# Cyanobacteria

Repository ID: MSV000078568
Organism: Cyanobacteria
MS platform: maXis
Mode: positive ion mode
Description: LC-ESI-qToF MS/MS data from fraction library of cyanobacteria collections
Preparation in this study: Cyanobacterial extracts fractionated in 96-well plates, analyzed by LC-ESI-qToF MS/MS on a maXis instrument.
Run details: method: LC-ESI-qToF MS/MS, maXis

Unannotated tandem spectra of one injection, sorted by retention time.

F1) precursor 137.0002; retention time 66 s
116.0042 100%; 106.9989 85%; 97.9945 42%; 108.9952 17%; 125.0093 16%; 89.9777 8%; 133.9735 7%; 118.0033 7%; 123.9952 7%; 115.0021 6%; 118.0197 6%; 120.9972 6%; 51.9821 6%; 116.9699 6%; 91.0063 6%; 109.0112 6%; 98.9598 5%; 109.0596 5%

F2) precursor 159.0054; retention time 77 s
116.0044 100%; 97.9949 43%; 106.9993 32%; 146.0072 24%; 137.0014 22%; 117.9978 17%; 116.9738 7%; 141.9560 7%; 98.9910 7%; 126.0115 7%; 139.0031 6%; 133.1340 6%; 142.9911 6%; 110.9971 6%; 115.9621 6%; 147.0041 6%; 97.9613 6%; 125.0151 6%

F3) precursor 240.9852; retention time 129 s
162.9741 100%; 180.9841 43%; 164.9704 10%; 115.9667 9%; 150.0899 8%; 134.9081 7%; 163.0121 7%; 189.1301 7%; 206.0815 7%; 178.0977 7%; 123.1146 6%; 166.9902 6%; 179.1405 6%; 121.1000 6%; 146.0429 6%; 163.9850 6%; 199.9869 6%; 168.9197 6%

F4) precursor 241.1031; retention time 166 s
241.1049 100%; 162.9743 27%; 180.9845 16%; 185.0628 8%; 167.0701 7%; 149.0943 6%; 239.1239 6%; 164.1093 5%; 163.1092 5%; 173.0370 5%; 197.0872 4%; 221.0830 4%; 174.0833 4%; 231.0932 4%; 225.1142 4%; 111.0432 4%; 127.0762 4%; 110.9802 4%

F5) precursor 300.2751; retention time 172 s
220.1042 100%; 223.0914 88%; 219.0993 84%; 281.0649 66%; 235.1724 58%; 239.2395 56%; 279.0863 56%; 177.0476 41%; 183.0647 41%; 257.2483 41%; 93.0801 41%; 275.0840 40%; 267.0004 40%; 298.3130 40%; 257.0733 39%; 257.1273 39%; 138.1080 38%; 136.0898 37%

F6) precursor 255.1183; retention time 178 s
255.1201 100%; 208.0854 14%; 253.1399 12%; 149.0237 10%; 182.0613 9%; 139.0803 9%; 253.1065 9%; 129.0411 9%; 178.0764 9%; 128.0459 8%; 131.0726 8%; 179.1061 8%; 193.1232 8%; 203.1007 8%; 236.1280 8%; 177.1189 8%; 140.1503 8%; 101.9479 8%

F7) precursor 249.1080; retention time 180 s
249.1100 100%; 247.1318 19%; 215.2652 5%; 144.0176 5%; 247.0926 5%; 185.1198 5%; 221.1128 4%; 193.0731 4%; 163.8342 4%; 175.1143 4%; 122.0702 4%; 147.1178 4%; 163.1165 4%; 174.1017 4%; 128.0146 4%; 180.0690 4%; 226.1219 4%; 227.0507 4%

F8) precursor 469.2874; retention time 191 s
469.2921 100%; 224.1273 24%; 100.1105 10%; 140.0689 8%; 412.2818 8%; 225.1313 6%; 401.1765 6%; 413.2893 5%; 152.1024 4%; 430.2924 4%; 467.1816 4%; 170.1133 4%; 392.1758 4%; 255.1151 4%; 273.1331 4%; 275.2028 3%; 418.2699 3%; 241.0977 3%

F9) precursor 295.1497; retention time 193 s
295.1521 100%; 293.1710 8%; 123.0811 8%; 293.2079 6%; 237.0617 5%; 293.1358 5%; 277.1405 5%; 139.0214 4%; 275.1674 4%; 219.1389 4%; 257.2432 4%; 160.1634 3%; 205.0863 3%; 124.1305 3%; 173.1392 3%; 199.1480 3%; 224.0614 3%; 214.0943 3%

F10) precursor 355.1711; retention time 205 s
355.1739 100%; 251.1239 6%; 227.0892 4%; 353.1697 3%; 313.1306 1%; 295.1267 1%; 295.1602 1%; 228.0942 1%; 353.2289 1%; 277.1356 1%; 280.1261 1%; 207.0942 1%; 254.1344 1%; 220.9332 1%; 195.1371 1%; 277.1773 1%; 213.0735 1%; 127.0528 1%

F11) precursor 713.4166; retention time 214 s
368.2058 100%; 369.2179 23%; 254.1364 16%; 467.2039 13%; 286.2669 12%; 105.0683 11%; 540.4646 11%; 147.1223 11%; 333.2181 11%; 191.1058 10%; 375.2109 10%; 225.1616 10%; 187.1505 10%; 598.3904 10%; 226.1243 9%; 419.0388 9%; 279.0691 9%; 313.1719 9%

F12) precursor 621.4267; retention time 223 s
333.2009 100%; 315.1899 61%; 334.2038 27%; 316.1948 12%; 311.2207 12%; 331.1915 11%; 601.4236 10%; 565.4061 9%; 309.1713 9%; 327.1881 7%; 335.1824 6%; 175.1134 6%; 225.1649 5%; 335.2115 5%; 332.1974 4%; 312.2175 4%; 566.4077 4%; 253.2163 4%

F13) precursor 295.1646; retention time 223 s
295.1641 100%; 235.2069 19%; 133.1025 15%; 253.2143 15%; 293.2109 15%; 277.2157 14%; 160.1324 12%; 217.1959 12%; 67.9434 11%; 211.0977 11%; 275.1884 10%; 279.1924 10%; 200.8379 10%; 215.0664 10%; 250.0790 9%; 268.9355 9%; 97.0641 9%; 107.0860 9%

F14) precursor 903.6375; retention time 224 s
615.4143 100%; 597.4033 34%; 579.3912 34%; 616.4163 31%; 327.1841 26%; 345.1937 18%; 309.1749 17%; 598.4044 14%; 580.3956 10%; 617.4171 10%; 363.2057 6%; 618.4185 5%; 328.1860 5%; 310.1728 4%; 562.3940 4%; 599.4156 4%; 333.2015 4%; 291.1521 2%

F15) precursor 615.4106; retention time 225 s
327.1814 100%; 615.4120 71%; 309.1731 64%; 328.1844 42%; 345.1932 24%; 310.1814 20%; 597.4061 20%; 313.1689 17%; 453.2809 17%; 311.2151 16%; 331.1885 15%; 471.8038 15%; 579.3788 14%; 329.1744 12%; 253.2222 12%; 311.1635 12%; 330.6974 11%; 334.2104 11%

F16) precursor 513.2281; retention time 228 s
513.2327 100%; 131.0842 11%; 213.0705 11%; 511.2570 11%; 272.0391 10%; 456.2182 9%; 491.0960 9%; 334.2189 8%; 357.8786 8%; 373.2213 8%; 445.2486 8%; 174.9063 8%; 181.0932 8%; 228.0235 8%; 277.0585 8%; 401.1945 8%; 408.2641 8%; 409.1776 8%

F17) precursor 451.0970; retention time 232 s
451.0994 100%; 449.2500 17%; 370.8906 12%; 299.6998 10%; 405.1923 10%; 417.2231 9%; 290.0786 9%; 355.6714 8%; 407.1665 8%; 234.0679 8%; 299.2053 8%; 325.1514 8%; 368.2007 8%; 320.8909 8%; 386.2173 8%; 440.1725 8%; 392.2331 7%; 189.1274 7%

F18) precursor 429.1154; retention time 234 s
429.1164 100%; 385.0945 50%; 341.0679 28%; 193.0470 27%; 353.1656 14%; 359.0764 14%; 61.0391 12%; 149.0239 12%; 426.2451 11%; 427.2515 11%; 237.0798 10%; 386.0932 10%; 383.2190 10%; 427.1982 10%; 249.1199 9%; 342.0749 9%; 344.0968 8%; 277.1045 8%

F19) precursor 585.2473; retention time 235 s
585.2526 100%; 395.1619 18%; 299.1088 14%; 309.1318 13%; 281.0995 12%; 385.1519 12%; 293.1239 11%; 213.0740 11%; 376.1798 9%; 339.0023 9%; 340.1943 9%; 140.0774 9%; 356.1444 8%; 362.6799 8%; 312.1306 8%; 368.1396 8%; 429.0646 8%; 133.1017 8%

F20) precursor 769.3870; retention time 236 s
437.1934 100%; 438.1986 30%; 355.1871 21%; 439.1945 15%; 356.1944 7%; 453.1619 5%; 311.2205 5%; 237.1597 5%; 569.6772 5%; 457.1790 4%; 345.1954 4%; 479.0843 4%; 662.4172 4%; 168.0723 4%; 235.0982 4%; 518.4197 4%; 556.3312 4%; 615.2376 4%

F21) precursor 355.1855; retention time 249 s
355.1870 100%; 353.1783 5%; 295.1653 4%; 353.2661 4%; 273.1917 4%; 255.1723 3%; 321.1799 3%; 279.1879 3%; 299.2004 3%; 198.1141 2%; 241.1859 2%; 279.2259 2%; 134.0703 2%; 121.0652 2%; 133.0627 2%; 186.1013 2%; 235.1533 2%; 259.9156 2%

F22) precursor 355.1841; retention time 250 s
355.1877 100%; 209.0983 10%; 269.1727 10%; 275.1564 10%; 143.0826 9%; 293.0523 9%; 295.1646 9%; 348.1886 9%; 335.2198 8%; 288.9222 8%; 297.1472 8%; 339.1941 7%; 279.1326 7%; 230.8813 6%; 286.1831 5%; 335.1369 5%; 147.1165 5%; 233.0609 5%

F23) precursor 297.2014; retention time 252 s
297.2021 100%; 257.2479 12%; 192.0540 11%; 229.0766 10%; 295.2367 10%; 256.1336 9%; 295.1917 9%; 159.0420 8%; 206.0875 8%; 235.0660 8%; 185.0711 8%; 167.1474 8%; 230.1050 8%; 177.9678 7%; 219.9895 7%; 177.0609 7%; 277.2190 7%; 225.1353 7%

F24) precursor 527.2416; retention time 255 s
527.2468 100%; 207.1403 11%; 432.8458 9%; 406.0351 9%; 337.1640 9%; 431.2049 9%; 505.2672 9%; 507.3139 8%; 167.0959 7%; 246.9760 7%; 411.6614 7%; 400.6667 7%; 416.9402 7%; 477.3698 7%; 432.1711 7%; 354.1943 7%; 235.0954 7%; 475.7188 7%

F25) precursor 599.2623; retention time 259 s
599.2690 100%; 355.1890 13%; 323.1419 13%; 409.1812 12%; 209.0797 10%; 344.1755 9%; 147.1201 8%; 557.2658 8%; 581.2222 7%; 375.1421 7%; 410.1865 7%; 510.7892 7%; 137.0923 7%; 295.1755 7%; 305.2104 7%; 377.9500 7%; 449.0909 7%; 398.2000 6%

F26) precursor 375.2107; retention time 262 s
375.2151 100%; 373.1992 40%; 205.0912 16%; 333.1668 16%; 211.0629 16%; 261.0236 15%; 255.2134 14%; 157.0649 13%; 250.1953 12%; 159.0769 12%; 295.1912 12%; 287.1603 12%; 359.2212 12%; 217.1320 11%; 274.0976 11%; 301.0829 11%; 313.1405 11%; 344.0228 11%

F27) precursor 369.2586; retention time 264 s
369.2620 100%; 295.1867 33%; 296.1930 14%; 254.1878 13%; 351.2504 9%; 323.1566 6%; 289.1797 6%; 283.1853 6%; 113.0205 5%; 333.1909 5%; 269.1733 5%; 253.1729 5%; 225.1470 5%; 270.1692 5%; 114.0265 5%; 352.2514 4%; 297.1931 4%; 367.1883 4%

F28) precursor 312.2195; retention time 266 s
312.2215 100%; 235.1258 71%; 242.0647 46%; 156.8856 42%; 228.1556 40%; 251.1978 40%; 273.1530 39%; 159.1197 38%; 193.0565 37%; 295.1894 37%; 275.1996 36%; 293.1343 35%; 305.7220 35%; 239.0425 34%; 310.2348 34%; 229.0645 33%; 205.1912 33%; 269.2100 33%

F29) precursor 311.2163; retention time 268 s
311.2193 100%; 309.1339 7%; 291.1872 7%; 271.0780 4%; 309.2010 4%; 161.8074 3%; 214.9141 3%; 174.9010 3%; 250.0257 3%; 277.0982 3%; 215.1192 3%; 215.2564 3%; 219.2146 3%; 308.3762 3%; 200.0772 3%; 247.0917 3%; 197.1069 3%; 148.1166 3%

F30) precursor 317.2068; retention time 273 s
317.2106 100%; 245.1145 26%; 299.1982 23%; 315.2180 21%; 239.1598 19%; 240.9903 16%; 257.0968 14%; 183.1107 13%; 268.9557 12%; 241.1048 12%; 299.1665 12%; 315.1938 12%; 315.3289 12%; 144.0345 11%; 279.1974 11%; 105.0911 11%; 278.0005 11%; 131.0525 11%

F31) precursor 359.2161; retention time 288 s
359.2191 100%; 229.1464 22%; 243.1573 21%; 339.2524 15%; 186.0327 14%; 91.0575 12%; 262.1439 12%; 190.1003 11%; 315.1489 11%; 109.1052 11%; 234.0921 11%; 239.0730 10%; 179.0712 10%; 223.0969 10%; 127.1264 9%; 318.2024 9%; 135.0514 9%; 189.1328 9%

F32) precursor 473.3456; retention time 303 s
322.2259 100%; 322.7296 45%; 313.2188 30%; 304.2140 17%; 313.7200 13%; 309.1764 13%; 295.2152 12%; 304.7151 12%; 323.2264 11%; 323.1934 5%; 239.1497 5%; 296.7023 5%; 325.2312 5%; 291.1521 5%; 327.1798 5%; 314.2157 4%; 320.7301 4%; 449.2675 4%

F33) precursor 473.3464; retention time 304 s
322.2268 100%; 322.7273 42%; 323.2296 13%; 313.2210 9%; 304.2141 5%; 313.7190 5%; 324.2206 4%; 304.7172 3%; 295.2078 2%; 324.7232 2%; 289.2116 2%; 323.7308 2%; 327.1872 2%; 325.2280 1%; 295.7098 1%; 305.2178 1%; 342.7374 1%; 345.1997 1%

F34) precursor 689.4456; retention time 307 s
387.2052 100%; 327.1831 30%; 388.2080 28%; 309.1718 22%; 405.2151 20%; 389.2109 7%; 689.4528 7%; 310.1771 6%; 325.2345 5%; 291.1636 5%; 391.2001 4%; 345.1955 4%; 328.1861 4%; 369.1946 4%; 611.4226 3%; 406.2201 3%; 611.4293 3%; 326.2318 2%

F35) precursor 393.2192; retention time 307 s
325.2335 100%; 326.2410 23%; 393.2197 15%; 359.2450 12%; 327.2464 11%; 149.0275 10%; 180.0994 9%; 325.1494 8%; 391.1973 8%; 109.0992 8%; 234.1169 7%; 322.2260 7%; 295.1530 7%; 341.2199 7%; 105.0727 7%; 263.1992 6%; 94.9328 6%; 125.9914 6%

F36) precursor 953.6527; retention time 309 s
349.1676 100%; 633.4031 90%; 651.4117 84%; 331.1579 74%; 553.3463 58%; 593.3732 57%; 309.1401 53%; 652.4195 53%; 367.1788 41%; 211.0673 40%; 355.1826 33%; 634.4088 33%; 350.1733 33%; 269.1046 31%; 594.3712 31%; 513.3077 30%; 292.1278 29%; 327.1861 28%

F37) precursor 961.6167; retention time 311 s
349.1681 100%; 331.1575 81%; 651.4098 57%; 601.3692 57%; 553.3365 42%; 355.1853 39%; 593.3738 36%; 291.1260 35%; 367.1812 32%; 633.3999 32%; 269.1060 31%; 327.1864 31%; 513.3065 31%; 332.1609 23%; 652.4211 23%; 555.3381 20%; 251.0956 20%; 229.0768 18%

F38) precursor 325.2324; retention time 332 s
325.2357 100%; 282.2127 27%; 306.7159 8%; 306.2144 8%; 133.9344 7%; 299.2076 7%; 265.1888 6%; 291.2123 6%; 257.1061 6%; 135.0771 6%; 159.0797 6%; 241.1182 6%; 121.1024 6%; 141.0687 6%; 230.1655 6%; 245.0406 6%; 307.2135 6%; 174.0861 5%

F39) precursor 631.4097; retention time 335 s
293.2082 100%; 361.1953 27%; 294.2121 18%; 357.2023 7%; 358.2065 4%; 362.1969 4%; 360.2177 3%; 295.2142 3%; 231.0998 2%; 309.1709 2%; 563.4153 2%; 359.2109 2%; 363.1996 2%; 339.1891 2%; 340.1978 2%; 150.0676 2%; 191.0673 2%; 327.1815 2%

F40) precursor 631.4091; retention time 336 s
293.2078 100%; 361.1942 33%; 294.2120 20%; 358.2054 13%; 357.2030 12%; 295.2113 6%; 231.0971 5%; 359.2107 5%; 351.2171 4%; 362.1950 4%; 340.1939 3%; 271.1429 3%; 191.0641 3%; 293.1609 2%; 232.0981 2%; 327.1816 2%; 628.2930 2%; 190.1014 2%

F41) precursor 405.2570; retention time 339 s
405.2621 100%; 293.2070 70%; 294.2107 18%; 317.1390 5%; 403.2475 4%; 207.0945 4%; 341.2308 4%; 269.7416 4%; 189.1030 4%; 354.7527 4%; 200.1533 3%; 327.2403 3%; 270.1351 3%; 273.1334 3%; 290.2010 3%; 329.2509 3%; 382.2460 3%; 237.0373 3%

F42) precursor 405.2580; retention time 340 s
405.2611 100%; 293.2097 29%; 294.2103 6%; 293.1363 4%; 403.2398 3%; 135.0513 2%; 333.1606 2%; 325.2309 2%; 322.3473 1%; 327.1871 1%; 375.2309 1%; 339.7760 1%; 168.0414 1%; 127.0390 1%; 235.2058 1%; 346.2380 1%; 387.7836 1%; 184.0704 1%

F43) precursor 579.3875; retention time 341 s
309.1819 100%; 306.2120 32%; 425.8071 17%; 310.1920 15%; 425.3074 15%; 293.2077 14%; 307.1552 13%; 417.3141 12%; 441.3273 12%; 432.8147 11%; 305.2014 11%; 345.1974 11%; 311.1624 10%; 311.1860 10%; 537.6420 10%; 253.2261 9%; 463.7778 9%; 307.7227 8%

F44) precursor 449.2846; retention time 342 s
449.2831 100%; 309.1713 25%; 345.1869 20%; 293.2032 20%; 291.1580 19%; 374.1982 16%; 355.1625 14%; 253.2143 14%; 195.0304 14%; 188.1176 13%; 193.1283 13%; 105.0664 13%; 236.2012 13%; 447.1737 12%; 208.2100 12%; 302.7050 12%; 317.2077 12%; 139.1486 11%

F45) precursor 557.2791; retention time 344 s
425.3099 100%; 425.8187 63%; 253.2157 38%; 309.1766 34%; 327.1802 33%; 345.1947 18%; 271.2283 18%; 416.3047 18%; 164.0957 17%; 555.2754 17%; 137.1322 16%; 191.1088 16%; 286.3098 15%; 293.2083 15%; 225.2216 15%; 217.1918 14%; 324.2260 13%; 193.1033 12%

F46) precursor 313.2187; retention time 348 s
313.2197 100%; 299.2015 42%; 309.1721 33%; 290.1994 25%; 277.2137 21%; 279.1613 17%; 310.1689 12%; 291.1621 11%; 291.2055 10%; 272.1660 10%; 112.9913 9%; 169.1081 9%; 246.1581 9%; 177.0469 9%; 235.2106 8%; 308.7175 8%; 119.0929 8%; 279.6941 8%

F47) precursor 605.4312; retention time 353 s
339.2498 100%; 293.2080 55%; 335.2195 55%; 336.2199 15%; 247.1287 13%; 294.2097 9%; 317.2065 9%; 340.2560 7%; 318.2097 6%; 337.2259 6%; 289.1753 5%; 207.0953 4%; 206.1262 3%; 333.2013 3%; 337.0334 3%; 313.2151 3%; 333.2440 3%; 603.3945 3%

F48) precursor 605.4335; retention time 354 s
339.2508 100%; 293.2088 63%; 335.2191 51%; 336.2226 20%; 207.0983 18%; 340.2506 11%; 317.2120 10%; 294.2160 10%; 247.1324 10%; 339.1815 6%; 318.2109 6%; 295.2260 5%; 174.1046 4%; 441.7323 4%; 387.3233 4%; 319.2287 4%; 208.1587 4%; 227.1859 3%

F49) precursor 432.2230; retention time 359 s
432.2289 100%; 430.2512 17%; 293.2075 12%; 147.0717 11%; 345.1200 10%; 176.0529 9%; 403.7075 9%; 299.2069 9%; 189.1026 8%; 263.1082 8%; 304.1783 8%; 385.3217 8%; 295.2300 8%; 427.0876 8%; 302.7082 8%; 395.2541 8%; 429.2357 8%; 349.0729 7%

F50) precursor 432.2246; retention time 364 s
432.2270 100%; 355.1854 4%; 429.2402 4%; 305.1321 3%; 158.9616 3%; 294.2075 3%; 270.1123 2%; 147.0961 2%; 354.1400 2%; 375.1671 2%; 170.0834 2%; 311.0417 2%; 167.0882 2%; 356.1973 2%; 361.0619 2%; 127.1109 2%; 183.0620 2%; 265.1057 2%

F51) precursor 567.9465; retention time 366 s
567.9468 100%; 565.9565 90%; 293.2058 38%; 495.9952 30%; 531.9637 27%; 294.2124 25%; 494.0069 25%; 223.0892 23%; 535.9948 20%; 277.0922 19%; 451.2356 19%; 529.9660 19%; 112.0191 18%; 241.1082 18%; 372.9512 18%; 301.1793 17%; 308.0598 16%; 204.0348 15%

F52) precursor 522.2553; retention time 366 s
522.2598 100%; 486.2784 18%; 249.1855 7%; 520.2514 6%; 154.8055 6%; 214.9231 5%; 314.6636 5%; 378.4642 5%; 469.3833 5%; 487.2921 5%; 225.1168 5%; 337.2341 5%; 380.8765 5%; 480.3478 5%; 509.3140 5%; 162.1034 4%; 223.0639 4%; 419.8011 4%

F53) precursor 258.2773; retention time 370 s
258.2779 100%; 256.2979 43%; 240.2682 14%; 231.0687 11%; 256.2603 10%; 137.1341 9%; 116.0137 8%; 114.0285 7%; 113.0720 7%; 169.8703 7%; 227.0952 7%; 201.0917 7%; 225.1050 7%; 139.1459 7%; 215.1071 7%; 201.0437 6%; 215.0627 6%; 153.0548 6%

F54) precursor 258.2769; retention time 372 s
258.2798 100%; 256.3000 33%; 225.1648 6%; 133.1016 6%; 127.1443 5%; 141.0913 5%; 215.0295 5%; 189.1683 5%; 245.1553 5%; 110.1077 5%; 146.0332 5%; 213.1121 5%; 228.1222 5%; 255.8815 5%; 217.0821 5%; 255.0512 5%; 200.0854 5%; 218.9748 5%

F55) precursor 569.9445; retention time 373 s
567.9460 100%; 569.9476 57%; 531.9658 33%; 461.2900 28%; 532.9818 17%; 398.1127 11%; 301.1440 11%; 169.2019 11%; 293.2205 11%; 237.0708 10%; 245.1681 10%; 383.1491 10%; 125.0925 10%; 326.9916 10%; 402.6968 9%; 549.3724 9%; 125.1304 9%; 127.0749 9%

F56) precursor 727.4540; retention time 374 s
727.4615 100%; 461.2856 22%; 355.1986 11%; 441.2729 10%; 457.2557 10%; 669.1709 10%; 188.1597 10%; 239.1193 10%; 427.2609 10%; 503.3449 10%; 647.3005 10%; 447.2496 9%; 278.0829 9%; 388.1796 9%; 502.1578 9%; 529.9855 9%; 372.1643 9%; 485.1591 9%

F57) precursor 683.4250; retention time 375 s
683.4324 100%; 632.2636 10%; 123.1192 9%; 249.1580 9%; 665.4440 9%; 223.9096 8%; 359.1864 8%; 237.1600 8%; 373.2368 8%; 185.0170 8%; 433.5088 7%; 341.1794 7%; 567.2152 7%; 176.9153 7%; 301.1347 7%; 413.2711 7%; 415.9736 7%; 603.8479 7%

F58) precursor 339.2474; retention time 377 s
339.2493 100%; 337.2394 17%; 235.1262 12%; 291.1180 12%; 300.6756 12%; 283.2009 11%; 171.0788 11%; 251.0745 10%; 307.1676 10%; 220.0247 10%; 249.1104 10%; 142.9969 9%; 239.8769 9%; 288.8865 9%; 289.1166 9%; 111.0473 9%; 136.9851 9%; 194.0282 9%

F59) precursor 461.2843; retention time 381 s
399.2875 100%; 461.2875 47%; 400.2891 20%; 417.2998 19%; 297.1316 10%; 235.1332 8%; 345.2370 5%; 236.1358 5%; 401.2910 5%; 418.2997 5%; 251.0854 3%; 333.1768 3%; 346.2426 2%; 181.0866 2%; 279.1197 2%; 459.3467 2%; 459.2899 2%; 420.8959 2%

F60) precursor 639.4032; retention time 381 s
639.4086 100%; 333.0883 5%; 341.2970 5%; 141.0994 5%; 556.0690 5%; 319.2248 5%; 455.1900 5%; 223.0913 5%; 335.1840 5%; 199.0980 5%; 460.3342 4%; 635.0091 4%; 336.2561 4%; 213.0777 4%; 263.2864 4%; 271.1567 4%; 307.2623 4%; 553.3183 4%

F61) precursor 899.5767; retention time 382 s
461.2866 100%; 399.2859 89%; 462.2923 48%; 345.2424 24%; 235.1283 22%; 417.2998 21%; 400.2893 19%; 899.5837 12%; 463.2944 12%; 346.2433 10%; 297.1282 7%; 402.2979 7%; 580.0430 6%; 278.2126 6%; 343.2265 6%; 418.3026 6%; 401.2928 6%; 386.1787 5%

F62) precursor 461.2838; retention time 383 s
399.2879 100%; 461.2876 75%; 400.2908 29%; 278.2084 15%; 235.1326 13%; 417.2968 13%; 297.1324 12%; 401.2883 6%; 207.0170 5%; 443.2758 5%; 253.1402 3%; 375.1834 3%; 345.2393 3%; 217.1147 3%; 419.3171 3%; 457.2749 3%; 209.0173 3%; 459.3516 3%

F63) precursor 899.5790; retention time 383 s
399.2870 100%; 461.2861 100%; 462.2889 44%; 235.1279 31%; 400.2929 29%; 345.2431 23%; 899.5834 19%; 346.2471 14%; 463.2864 12%; 116.0718 10%; 417.2976 10%; 251.1852 9%; 497.9208 9%; 410.0434 9%; 448.9983 8%; 299.8722 8%; 480.2441 8%; 462.2397 8%

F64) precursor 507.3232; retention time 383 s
113.9034 100%; 168.0440 88%; 241.1056 80%; 240.9171 71%; 257.0708 63%; 381.2114 61%; 263.0950 58%; 288.9172 58%; 489.1085 58%; 319.2175 57%; 366.6939 54%; 393.1326 54%; 427.3145 54%; 489.2890 54%; 161.0563 53%; 229.0705 53%; 301.9818 53%; 303.1417 53%

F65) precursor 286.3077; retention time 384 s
286.3111 100%; 284.1613 13%; 284.3367 10%; 263.1274 10%; 149.0554 7%; 181.0129 7%; 168.1136 6%; 265.1529 6%; 254.2193 6%; 190.1196 6%; 218.0776 6%; 231.2172 6%; 267.2247 6%; 205.0257 6%; 265.0070 6%; 215.1044 6%; 221.0711 6%; 243.1679 6%

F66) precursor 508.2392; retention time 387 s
508.2415 100%; 250.1774 8%; 506.3199 8%; 161.1319 7%; 170.0539 6%; 381.1890 4%; 449.2214 4%; 189.0479 4%; 406.1709 4%; 156.0787 4%; 199.0563 4%; 436.2889 4%; 155.0672 4%; 442.2585 4%; 291.1473 3%; 179.1378 3%; 417.6958 3%; 95.0820 3%

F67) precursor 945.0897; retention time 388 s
485.0410 100%; 483.0429 81%; 447.0666 76%; 449.0642 67%; 487.0366 38%; 484.0454 25%; 448.0708 24%; 486.0428 20%; 450.0655 16%; 451.0614 11%; 488.0386 6%; 389.1064 5%; 219.0959 5%; 427.0853 4%; 134.0982 3%; 390.1146 3%; 188.0514 2%; 425.0891 2%

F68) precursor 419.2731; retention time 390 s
419.2733 100%; 313.1436 17%; 333.1599 13%; 239.1219 11%; 283.1100 11%; 218.0918 11%; 417.3358 10%; 286.1287 10%; 169.1244 9%; 304.9595 9%; 377.1835 9%; 272.0875 9%; 337.1608 9%; 242.0207 9%; 179.9883 9%; 387.2769 9%; 109.0988 8%; 169.0203 8%

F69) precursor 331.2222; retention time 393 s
331.2229 100%; 329.2506 32%; 307.1581 14%; 289.1479 12%; 329.2022 10%; 195.1039 7%; 289.2509 7%; 193.1572 6%; 145.1019 6%; 205.0433 6%; 293.2371 6%; 187.1458 6%; 147.1192 5%; 246.1637 5%; 123.1163 5%; 131.0821 5%; 231.1451 5%; 329.1729 5%

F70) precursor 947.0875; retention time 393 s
485.0417 100%; 449.0652 93%; 483.0451 85%; 447.0681 76%; 486.0432 44%; 487.0369 43%; 484.0464 37%; 448.0711 28%; 451.0620 20%; 488.0460 16%; 450.0629 15%; 391.0988 9%; 219.0957 8%; 207.0003 8%; 452.0678 7%; 448.1728 5%; 899.0377 5%; 188.0531 5%

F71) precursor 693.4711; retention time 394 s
693.4758 100%; 691.4034 22%; 691.4402 19%; 320.1607 17%; 371.1913 16%; 419.1907 16%; 359.2141 15%; 229.0827 14%; 359.6768 12%; 439.9057 12%; 626.4064 12%; 485.0587 12%; 488.4883 12%; 111.0433 11%; 485.2735 11%; 500.2065 11%; 388.2309 11%; 494.2902 11%

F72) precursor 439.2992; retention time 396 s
439.3035 100%; 311.1115 15%; 361.2327 15%; 169.0478 15%; 337.1931 14%; 421.3429 14%; 337.2330 14%; 437.2267 13%; 371.2119 12%; 161.1370 12%; 282.1835 11%; 374.8567 11%; 338.1670 10%; 351.2469 10%; 361.4071 10%; 240.1297 10%; 253.1698 10%; 275.1398 10%

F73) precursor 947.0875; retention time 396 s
483.0470 100%; 485.0417 83%; 449.0626 78%; 447.0649 76%; 487.0336 41%; 448.0707 25%; 486.0471 17%; 484.0454 17%; 450.0665 12%; 451.0635 11%; 390.1110 10%; 489.0368 10%; 241.0828 9%; 452.2807 7%; 488.0367 7%; 601.1645 7%; 172.1112 6%; 336.2080 6%

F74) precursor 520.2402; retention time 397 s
520.2421 100%; 517.3684 14%; 479.3472 7%; 400.0606 7%; 157.0674 6%; 383.6943 6%; 467.7593 6%; 354.0850 6%; 462.5052 6%; 518.3202 6%; 327.1317 6%; 387.2190 6%; 179.0072 5%; 486.9797 5%; 316.2298 5%; 483.0478 5%; 498.5021 5%; 365.8516 5%
